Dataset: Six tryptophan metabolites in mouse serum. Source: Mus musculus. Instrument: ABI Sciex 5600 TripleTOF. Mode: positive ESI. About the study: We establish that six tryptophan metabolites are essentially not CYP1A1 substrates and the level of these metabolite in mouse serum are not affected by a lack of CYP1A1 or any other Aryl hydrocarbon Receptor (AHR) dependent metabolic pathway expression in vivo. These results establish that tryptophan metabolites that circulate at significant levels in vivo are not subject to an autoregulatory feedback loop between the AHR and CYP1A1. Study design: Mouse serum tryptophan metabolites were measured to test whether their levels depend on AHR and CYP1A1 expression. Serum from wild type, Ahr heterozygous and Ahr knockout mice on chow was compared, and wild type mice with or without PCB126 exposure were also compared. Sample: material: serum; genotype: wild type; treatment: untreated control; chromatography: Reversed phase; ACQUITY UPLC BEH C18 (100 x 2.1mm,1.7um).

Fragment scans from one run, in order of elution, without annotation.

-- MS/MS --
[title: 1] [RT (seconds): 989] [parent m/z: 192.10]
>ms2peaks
192.1411; 100.0

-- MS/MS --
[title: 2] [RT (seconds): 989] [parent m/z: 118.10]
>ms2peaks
58.0649; 100.0
59.0738; 23.3
59.9284; 10.4
61.9277; 12.9
71.9274; 6.9
72.9339; 14.6
76.9289; 20.6

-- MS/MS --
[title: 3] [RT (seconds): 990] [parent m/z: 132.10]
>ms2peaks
61.9270; 11.4
62.9288; 100.0
63.9267; 1.5
90.9024; 38.7
90.9282; 7.2
90.9390; 3.6
103.9566; 29.0

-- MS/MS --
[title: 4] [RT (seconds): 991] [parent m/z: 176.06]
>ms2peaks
57.9380; 22.4
92.9034; 37.9
93.9002; 100.0
93.9059; 47.6
133.9322; 34.1
134.9207; 11.4
146.0943; 23.8

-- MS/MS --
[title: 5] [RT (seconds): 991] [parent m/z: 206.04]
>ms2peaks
57.9342; 50.9
67.0507; 41.1
73.0260; 100.0
91.0488; 47.9
100.9548; 16.8
136.9881; 88.1
148.9689; 91.8
148.9778; 30.6
150.9998; 20.5
153.0272; 20.7
160.0958; 42.3
165.0848; 85.9

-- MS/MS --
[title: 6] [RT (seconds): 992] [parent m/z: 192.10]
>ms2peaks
79.0422; 21.9
79.0548; 21.9
92.0604; 11.8
134.0932; 100.0
151.0553; 45.5

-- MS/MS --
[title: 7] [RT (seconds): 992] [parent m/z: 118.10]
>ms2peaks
58.0643; 100.0
59.0723; 9.2
59.0774; 6.0
59.9298; 2.3
61.9274; 10.0
72.9364; 7.5
76.9309; 14.5
89.9397; 1.9

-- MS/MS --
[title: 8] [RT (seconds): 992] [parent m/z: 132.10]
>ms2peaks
62.9294; 100.0
84.9352; 1.9
90.9042; 40.6
103.9571; 24.9

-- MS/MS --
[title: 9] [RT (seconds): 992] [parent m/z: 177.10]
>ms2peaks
57.9336; 7.8
59.9301; 14.8
65.0375; 6.2
67.0562; 3.1
79.0529; 15.8
81.0721; 3.4
91.0535; 9.7
94.8987; 90.9
100.9603; 17.9
103.0532; 7.8
121.0375; 11.2
121.1036; 29.4
131.0820; 11.7
135.9235; 100.0
135.9375; 16.3
149.0221; 51.9
159.1180; 4.8

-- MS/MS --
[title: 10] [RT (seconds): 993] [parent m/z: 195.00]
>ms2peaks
51.0220; 1.9
51.0271; 3.8
53.0379; 3.9
55.0540; 4.0
65.0367; 8.7
67.0535; 23.1
69.0680; 8.9
77.0392; 50.2
79.0532; 19.1
81.0635; 12.1
81.0719; 8.5
91.0582; 7.7
93.0347; 5.2
93.0693; 15.6
95.0510; 80.1
95.0874; 23.6
119.0834; 2.9
121.0273; 48.0
121.1007; 11.8
123.0796; 3.0
133.1020; 9.3
135.0462; 6.2
135.1108; 6.2
135.1189; 18.7
149.0590; 63.6
163.0742; 24.0
167.0699; 100.0
177.1606; 7.2

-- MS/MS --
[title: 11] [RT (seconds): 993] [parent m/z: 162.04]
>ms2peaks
57.9369; 3.2
70.0656; 21.2
72.0469; 9.4
73.0289; 100.0
116.0713; 67.5
126.9701; 1.6
132.0734; 1.6
146.0954; 8.3

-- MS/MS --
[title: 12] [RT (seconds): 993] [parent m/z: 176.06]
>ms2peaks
92.9034; 30.5
93.9021; 61.3
133.9308; 55.8
134.9364; 73.4
160.1129; 100.0

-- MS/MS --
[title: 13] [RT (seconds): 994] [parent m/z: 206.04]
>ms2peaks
73.0273; 31.9
95.0909; 36.4
115.0691; 100.0
116.9543; 40.3
179.0115; 25.0

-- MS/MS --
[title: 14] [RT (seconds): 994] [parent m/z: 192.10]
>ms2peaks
79.0548; 100.0
105.9507; 57.9
134.0974; 65.1

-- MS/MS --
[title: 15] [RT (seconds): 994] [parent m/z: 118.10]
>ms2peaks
55.9316; 9.5
57.9364; 8.3
58.0656; 100.0
59.0734; 25.0
59.9306; 20.9
61.9265; 14.6
71.9283; 4.6
72.9365; 19.0
76.9291; 21.2
76.9343; 6.4
89.9050; 1.7
89.9422; 4.3
116.0600; 3.9

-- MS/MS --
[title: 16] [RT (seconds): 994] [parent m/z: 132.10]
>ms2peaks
55.9331; 8.6
61.9287; 11.3
62.9297; 100.0
63.9279; 6.9
72.9320; 4.9
90.9023; 75.6
102.9523; 5.8
103.9584; 34.0

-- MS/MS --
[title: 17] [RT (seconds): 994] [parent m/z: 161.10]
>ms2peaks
65.0364; 63.5
67.0519; 32.3
73.9317; 11.3
84.9609; 36.3
91.0563; 25.0
101.9522; 53.0
105.0691; 75.4
115.0514; 21.1
117.0666; 85.3
118.0384; 42.8
119.0735; 28.7
133.0696; 15.1
133.1027; 53.0
145.0726; 63.3
146.0826; 63.5
161.1018; 100.0

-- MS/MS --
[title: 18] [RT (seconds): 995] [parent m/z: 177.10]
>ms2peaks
57.9353; 23.7
59.9322; 18.0
77.0397; 5.0
91.0554; 4.0
93.0320; 5.5
93.0647; 10.9
94.8995; 100.0
100.9605; 8.5
121.0252; 12.4
121.1005; 31.1
128.9604; 12.8
131.0865; 22.7
135.9267; 95.3
149.0225; 29.7
149.0337; 13.8
159.1147; 14.3

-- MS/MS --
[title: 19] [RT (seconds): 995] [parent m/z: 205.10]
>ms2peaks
59.0489; 17.1
73.0273; 12.7
93.0681; 7.2
123.0843; 100.0
131.0849; 67.9
149.0213; 63.4
149.0299; 9.1
187.1561; 71.0

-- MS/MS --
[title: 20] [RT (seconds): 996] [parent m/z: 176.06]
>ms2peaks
92.9048; 100.0

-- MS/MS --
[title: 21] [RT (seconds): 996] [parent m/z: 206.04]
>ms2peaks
57.0331; 44.2
59.0499; 33.7
73.0267; 100.0
77.0416; 12.8
160.0960; 55.5

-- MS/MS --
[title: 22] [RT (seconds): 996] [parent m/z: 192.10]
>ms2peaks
101.0612; 65.1
105.0677; 66.4
134.1031; 100.0

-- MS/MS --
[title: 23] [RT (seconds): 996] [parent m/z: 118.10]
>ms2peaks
55.9378; 1.3
57.9336; 8.0
58.0649; 100.0
59.0724; 26.1
59.9304; 14.3
61.9253; 21.1
71.9285; 3.7
72.9368; 9.0
76.9318; 21.1
89.9384; 5.0

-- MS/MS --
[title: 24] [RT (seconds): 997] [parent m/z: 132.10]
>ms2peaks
55.9329; 9.0
56.9420; 1.5
61.9295; 2.4
62.9284; 100.0
62.9851; 3.2
71.9295; 1.7
72.9364; 20.6
90.9041; 50.8
102.9552; 15.3
103.9546; 35.4

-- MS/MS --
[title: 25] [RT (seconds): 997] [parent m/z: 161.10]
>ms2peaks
77.0368; 85.3
77.0427; 31.0
84.9593; 32.6
91.0549; 84.3
105.0718; 99.6
119.0788; 19.3
128.0595; 100.0
133.0634; 91.7

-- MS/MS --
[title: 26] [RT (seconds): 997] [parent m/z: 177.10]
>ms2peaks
57.9337; 4.9
59.9350; 1.7
65.0366; 7.8
67.0576; 10.6
77.0385; 3.8
93.0644; 6.2
94.9002; 79.3
100.9527; 4.3
126.9669; 7.3
131.0768; 22.2
135.9243; 100.0
149.0286; 34.3

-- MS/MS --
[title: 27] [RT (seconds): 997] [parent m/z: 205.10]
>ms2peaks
67.0559; 38.3
91.0576; 22.3
93.0749; 11.3
123.0799; 58.4
123.0891; 38.9
131.0857; 13.4
149.0296; 100.0

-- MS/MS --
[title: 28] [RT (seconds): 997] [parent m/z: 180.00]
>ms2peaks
180.0934; 100.0

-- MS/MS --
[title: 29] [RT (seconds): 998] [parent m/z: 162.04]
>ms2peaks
57.9338; 4.7
70.0660; 14.0
72.0389; 4.2
72.0479; 1.0
73.0282; 100.0
98.9656; 6.1
102.9417; 5.0
116.0713; 60.7
126.9595; 2.8
126.9674; 1.4
133.0645; 4.2
144.0583; 4.4
146.0930; 9.1

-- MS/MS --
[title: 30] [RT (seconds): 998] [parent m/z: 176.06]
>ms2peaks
93.8977; 41.7
103.0495; 87.4
134.9313; 100.0
144.0787; 51.7

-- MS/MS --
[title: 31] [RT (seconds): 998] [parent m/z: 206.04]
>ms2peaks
73.0279; 100.0
160.0939; 74.0

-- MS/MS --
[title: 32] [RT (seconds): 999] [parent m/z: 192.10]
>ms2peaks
78.0414; 100.0
119.0409; 61.8
133.0645; 97.9
192.1003; 78.5

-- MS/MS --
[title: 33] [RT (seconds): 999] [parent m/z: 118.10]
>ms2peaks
55.9346; 10.2
56.0528; 1.3
58.0651; 100.0
59.0732; 23.9
59.9282; 17.2
61.9274; 16.4
71.9276; 7.2
72.9380; 24.3
76.9227; 6.7
76.9325; 6.7

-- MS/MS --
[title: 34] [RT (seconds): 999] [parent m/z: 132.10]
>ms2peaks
55.9354; 5.5
61.9267; 1.5
61.9314; 4.4
62.9277; 100.0
72.9385; 1.6
90.9044; 46.9
90.9719; 5.3
103.9563; 49.0

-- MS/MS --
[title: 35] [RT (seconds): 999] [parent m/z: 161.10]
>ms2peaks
57.9347; 95.8
84.9620; 86.9
91.0490; 100.0
91.0588; 100.0
115.0573; 89.9
133.0686; 96.8
145.0766; 75.7
146.0900; 25.3

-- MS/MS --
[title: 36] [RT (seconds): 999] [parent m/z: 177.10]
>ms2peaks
57.9354; 10.3
59.9296; 15.9
65.0363; 4.7
93.0291; 3.7
94.8975; 56.8
98.9641; 3.8
105.0682; 7.9
121.0273; 6.4
121.1008; 9.6
135.9265; 100.0
136.0823; 2.3
149.0238; 33.3

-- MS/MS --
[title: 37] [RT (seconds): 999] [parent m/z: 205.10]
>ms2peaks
55.9319; 16.9
73.0313; 9.6
79.0534; 40.1
93.0679; 32.6
95.0811; 22.0
117.0633; 36.6
123.0780; 100.0
123.0888; 12.5
149.0287; 41.3
159.1105; 42.6
205.1039; 32.3

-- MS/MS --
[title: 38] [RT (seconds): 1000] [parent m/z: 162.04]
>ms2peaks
57.9303; 6.7
57.9384; 3.4
70.0651; 19.8
72.0433; 5.1
73.0277; 100.0
88.0723; 9.0
99.9700; 4.4
116.0724; 80.1
134.0841; 5.1
143.9660; 3.5
144.0592; 3.5
144.0744; 10.6
146.1019; 31.1
147.1051; 1.8

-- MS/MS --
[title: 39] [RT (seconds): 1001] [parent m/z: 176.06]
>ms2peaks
93.9032; 27.8
130.0532; 10.9
131.0758; 32.9
134.9292; 100.0
145.0936; 11.5

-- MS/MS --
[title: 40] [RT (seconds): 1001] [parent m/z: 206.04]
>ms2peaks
134.1021; 100.0
